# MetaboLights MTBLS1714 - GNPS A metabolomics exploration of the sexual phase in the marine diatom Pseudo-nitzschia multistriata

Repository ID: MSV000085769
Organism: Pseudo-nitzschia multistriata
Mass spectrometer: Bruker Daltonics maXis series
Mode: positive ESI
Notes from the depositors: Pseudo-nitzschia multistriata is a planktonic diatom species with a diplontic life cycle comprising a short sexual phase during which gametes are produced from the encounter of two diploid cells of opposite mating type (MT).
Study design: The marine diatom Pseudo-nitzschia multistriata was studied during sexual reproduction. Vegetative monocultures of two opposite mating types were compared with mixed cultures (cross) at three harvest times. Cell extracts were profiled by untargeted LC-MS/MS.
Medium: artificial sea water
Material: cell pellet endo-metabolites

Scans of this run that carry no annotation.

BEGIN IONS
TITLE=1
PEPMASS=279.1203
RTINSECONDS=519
191.1049 141
219.1002 41
233.1153 47
279.1207 999
END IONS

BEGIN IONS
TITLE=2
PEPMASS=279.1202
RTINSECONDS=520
191.1045 140
219.0996 40
233.1143 54
279.1208 999
END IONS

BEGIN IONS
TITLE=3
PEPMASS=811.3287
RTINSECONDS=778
123.0420 21
409.1624 999
410.1652 266
411.1669 37
423.2365 22
425.1361 709
425.2163 24
426.1394 164
427.1358 64
END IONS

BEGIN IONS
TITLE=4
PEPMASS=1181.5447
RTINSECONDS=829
409.1752 999
410.1787 218
411.1808 28
795.3604 125
796.3638 60
END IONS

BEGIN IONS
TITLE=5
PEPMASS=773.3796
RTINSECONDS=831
71.0490 43
83.0491 70
175.0157 847
176.0189 48
227.0465 39
275.0684 58
331.1305 805
332.1335 152
333.1371 25
385.2189 34
387.1932 999
388.1965 187
389.1986 33
END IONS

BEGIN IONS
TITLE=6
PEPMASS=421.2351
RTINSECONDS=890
267.1358 227
421.2347 999
END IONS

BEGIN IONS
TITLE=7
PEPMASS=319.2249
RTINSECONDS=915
81.0697 46
91.0542 115
105.0699 47
117.0703 74
141.0702 46
145.1017 56
317.2081 90
319.2248 999
END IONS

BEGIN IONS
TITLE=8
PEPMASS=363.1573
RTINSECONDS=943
363.1569 999
363.2510 135
END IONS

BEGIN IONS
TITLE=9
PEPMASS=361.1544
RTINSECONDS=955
81.0699 84
102.0915 153
123.1166 62
283.2638 106
302.1962 65
340.3213 151
359.2671 73
361.1544 999
END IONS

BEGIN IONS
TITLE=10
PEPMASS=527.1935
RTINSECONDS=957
89.0603 55
133.0859 56
471.1307 421
472.1331 87
527.1932 999
END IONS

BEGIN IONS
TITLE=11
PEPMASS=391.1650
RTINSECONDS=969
335.1029 204
391.1649 999
END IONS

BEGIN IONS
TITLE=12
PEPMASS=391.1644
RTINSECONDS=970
335.1023 220
336.1063 37
391.1647 999
END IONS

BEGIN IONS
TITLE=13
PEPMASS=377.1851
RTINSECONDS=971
253.0598 28
309.1226 292
310.1266 36
377.1857 999
END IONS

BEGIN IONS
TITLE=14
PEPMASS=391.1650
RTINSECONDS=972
279.0382 37
335.1021 262
336.1052 38
391.1646 999
END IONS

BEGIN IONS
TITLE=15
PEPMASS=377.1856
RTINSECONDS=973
309.1236 233
310.1274 45
375.2509 77
377.1858 999
END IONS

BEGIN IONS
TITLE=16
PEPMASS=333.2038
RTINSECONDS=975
277.1399 32
333.2041 999
END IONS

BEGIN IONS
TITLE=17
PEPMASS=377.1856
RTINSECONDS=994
375.2505 49
377.1854 999
END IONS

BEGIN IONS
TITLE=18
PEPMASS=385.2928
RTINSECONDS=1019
385.2566 120
385.2929 999
END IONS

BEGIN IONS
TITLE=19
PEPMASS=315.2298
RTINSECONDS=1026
299.1651 32
315.2297 999
END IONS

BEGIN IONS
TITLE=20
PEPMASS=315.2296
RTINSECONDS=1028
299.1642 117
315.2297 999
END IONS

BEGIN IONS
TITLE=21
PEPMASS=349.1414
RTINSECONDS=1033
77.0380 26
91.0547 47
93.0701 59
119.0495 240
120.0531 30
137.0600 249
191.1071 999
192.1101 145
349.1416 315
END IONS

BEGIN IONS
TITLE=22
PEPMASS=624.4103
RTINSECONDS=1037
227.9268 21
323.1985 999
324.2021 232
325.2051 24
622.0297 222
END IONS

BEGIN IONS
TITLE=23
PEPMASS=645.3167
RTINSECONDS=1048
361.1543 59
573.2222 55
645.3162 999
END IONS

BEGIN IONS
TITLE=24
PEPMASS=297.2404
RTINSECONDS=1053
109.1016 20
297.2404 999
END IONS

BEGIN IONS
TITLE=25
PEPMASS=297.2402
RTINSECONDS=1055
297.2406 999
END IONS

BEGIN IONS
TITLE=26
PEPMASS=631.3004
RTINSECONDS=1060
327.2003 40
361.1546 59
531.2123 65
559.2059 58
561.2136 56
631.3012 999
END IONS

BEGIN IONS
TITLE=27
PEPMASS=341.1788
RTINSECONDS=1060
97.9683 54
339.2882 46
341.1795 999
END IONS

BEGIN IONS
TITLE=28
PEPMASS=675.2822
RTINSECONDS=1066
83.0491 7
109.1015 7
181.0264 22
409.1751 13
471.1309 6
675.2827 999
END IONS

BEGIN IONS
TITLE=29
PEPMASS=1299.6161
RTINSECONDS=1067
455.1362 296
456.1392 69
605.2405 233
606.2443 78
633.3069 31
661.3030 999
662.3070 345
663.3099 84
END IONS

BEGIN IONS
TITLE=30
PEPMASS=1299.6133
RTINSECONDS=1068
455.1359 360
456.1383 52
549.1760 21
605.2400 264
606.2436 83
607.2438 22
633.3082 30
661.3021 999
662.3058 390
663.3087 92
END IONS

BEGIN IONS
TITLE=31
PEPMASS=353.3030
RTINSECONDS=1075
109.1010 29
351.2866 30
353.3030 999
END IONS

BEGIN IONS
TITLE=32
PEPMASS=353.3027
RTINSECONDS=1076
353.3027 999
END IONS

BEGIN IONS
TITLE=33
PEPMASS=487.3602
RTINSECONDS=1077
277.1422 163
487.3615 999
END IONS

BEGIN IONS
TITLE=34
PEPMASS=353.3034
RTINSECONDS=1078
353.3031 999
END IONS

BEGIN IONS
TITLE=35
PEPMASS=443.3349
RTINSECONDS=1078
443.3341 999
END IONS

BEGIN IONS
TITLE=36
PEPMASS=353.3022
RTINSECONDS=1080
351.2868 22
353.3028 999
END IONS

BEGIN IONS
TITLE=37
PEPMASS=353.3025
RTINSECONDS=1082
353.3025 999
END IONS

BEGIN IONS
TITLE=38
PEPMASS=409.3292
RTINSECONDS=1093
407.3494 115
409.3285 999
END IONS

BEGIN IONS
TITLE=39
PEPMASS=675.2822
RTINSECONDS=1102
109.1019 15
149.0957 15
349.2119 225
350.2156 50
673.3031 59
675.2825 999
END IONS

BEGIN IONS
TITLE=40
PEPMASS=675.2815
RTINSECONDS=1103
109.1015 34
349.2119 323
350.2156 56
673.3037 45
675.2827 999
END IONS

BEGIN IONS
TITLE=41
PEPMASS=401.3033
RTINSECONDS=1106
399.3086 388
401.3033 999
END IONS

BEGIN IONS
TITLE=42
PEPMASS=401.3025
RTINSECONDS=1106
399.3076 459
401.3029 999
END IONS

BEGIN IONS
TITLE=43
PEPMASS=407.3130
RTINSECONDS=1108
405.2040 54
405.2975 54
405.3347 198
407.3134 999
END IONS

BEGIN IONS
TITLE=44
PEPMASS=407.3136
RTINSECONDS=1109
291.2294 26
405.2026 33
405.2981 44
405.3350 108
407.3140 999
END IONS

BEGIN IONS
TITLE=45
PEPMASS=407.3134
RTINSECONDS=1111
405.3337 100
407.3136 999
END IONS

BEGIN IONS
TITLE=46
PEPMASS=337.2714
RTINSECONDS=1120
337.2350 287
337.2714 999
END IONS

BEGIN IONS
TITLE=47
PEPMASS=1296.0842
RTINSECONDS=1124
659.2864 999
659.7890 27
660.2899 368
661.2930 76
977.4356 207
977.9374 238
978.4385 137
978.9410 61
END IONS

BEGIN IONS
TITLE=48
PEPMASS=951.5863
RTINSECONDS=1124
83.0490 124
91.0542 29
141.0701 32
147.1168 131
163.0154 62
175.0153 51
227.0467 51
239.0461 44
297.2789 92
337.0234 339
338.0271 30
393.0854 61
525.1789 61
581.2420 512
582.2453 104
637.3043 999
638.3080 255
639.3105 37
END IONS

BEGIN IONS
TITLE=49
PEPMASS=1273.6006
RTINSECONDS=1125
147.1168 73
239.0465 103
295.1088 36
337.0232 648
338.0267 77
393.0855 448
394.0891 74
469.1168 165
470.1199 37
525.1790 447
526.1824 127
581.2415 529
582.2450 166
583.2473 30
637.3043 999
638.3075 470
639.3105 100
1273.6008 148
END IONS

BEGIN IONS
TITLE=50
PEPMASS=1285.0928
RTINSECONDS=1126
239.0468 56
337.0233 360
393.0857 260
394.0889 47
469.1165 106
525.1793 332
526.1828 98
581.2416 448
582.2456 144
637.3044 765
638.3080 285
639.3107 59
659.2861 999
660.2897 356
661.2925 91
1273.6005 180
1274.6036 120
1275.6062 55
END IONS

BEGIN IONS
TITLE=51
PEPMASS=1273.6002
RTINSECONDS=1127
147.1167 67
239.0465 96
295.1093 33
337.0232 594
338.0266 70
393.0857 412
394.0891 68
469.1166 154
470.1202 36
525.1791 421
526.1826 115
581.2414 489
582.2447 151
583.2475 32
637.3042 999
638.3073 429
639.3102 91
1273.5999 140
END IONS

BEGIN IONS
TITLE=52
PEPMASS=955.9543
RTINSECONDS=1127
83.0489 98
141.0699 24
147.1168 118
163.0155 48
175.0155 41
227.0466 43
239.0465 68
337.0233 480
338.0268 61
393.0858 124
469.1162 47
525.1794 75
581.2419 351
582.2452 116
583.2479 24
637.3046 999
638.3080 377
639.3107 84
END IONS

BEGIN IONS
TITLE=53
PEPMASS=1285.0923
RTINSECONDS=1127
239.0470 57
337.0234 338
393.0859 261
394.0895 45
469.1173 98
525.1796 317
526.1833 95
581.2422 440
582.2461 137
637.3051 726
638.3087 283
639.3116 60
659.2867 999
660.2901 361
661.2933 80
1273.6013 158
1274.6061 129
1275.6093 47
END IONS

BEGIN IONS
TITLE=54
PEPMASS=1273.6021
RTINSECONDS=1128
83.0492 26
147.1170 60
239.0469 77
295.1094 29
337.0237 509
338.0271 62
393.0863 368
394.0898 60
469.1173 138
470.1211 32
525.1798 384
526.1837 100
581.2424 438
582.2455 137
637.3048 999
638.3082 362
639.3112 71
1273.6019 114
END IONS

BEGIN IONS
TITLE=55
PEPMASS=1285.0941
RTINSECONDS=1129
239.0470 54
337.0238 352
393.0862 272
394.0899 52
469.1178 106
525.1802 330
526.1832 90
581.2429 428
582.2460 154
637.3051 711
638.3085 256
639.3116 65
659.2870 999
660.2902 365
661.2928 79
1273.6025 158
1274.6053 119
1275.6093 48
END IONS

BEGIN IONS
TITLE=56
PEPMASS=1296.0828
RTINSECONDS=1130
659.2873 999
659.7890 30
660.2907 361
661.2934 79
977.4368 233
977.9385 260
978.4400 162
978.9413 69
979.4426 20
END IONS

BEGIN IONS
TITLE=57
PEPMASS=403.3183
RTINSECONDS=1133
401.3026 49
403.3185 999
END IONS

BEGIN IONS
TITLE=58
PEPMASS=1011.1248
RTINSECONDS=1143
681.4125 999
681.9136 58
682.4157 446
683.4191 110
END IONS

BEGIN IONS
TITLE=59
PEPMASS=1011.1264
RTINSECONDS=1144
681.4125 999
681.9150 56
682.4158 462
683.4188 102
END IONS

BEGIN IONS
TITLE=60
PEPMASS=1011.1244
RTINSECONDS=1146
109.1014 21
681.4131 999
681.9147 59
682.4163 446
683.4188 108
684.4216 21
END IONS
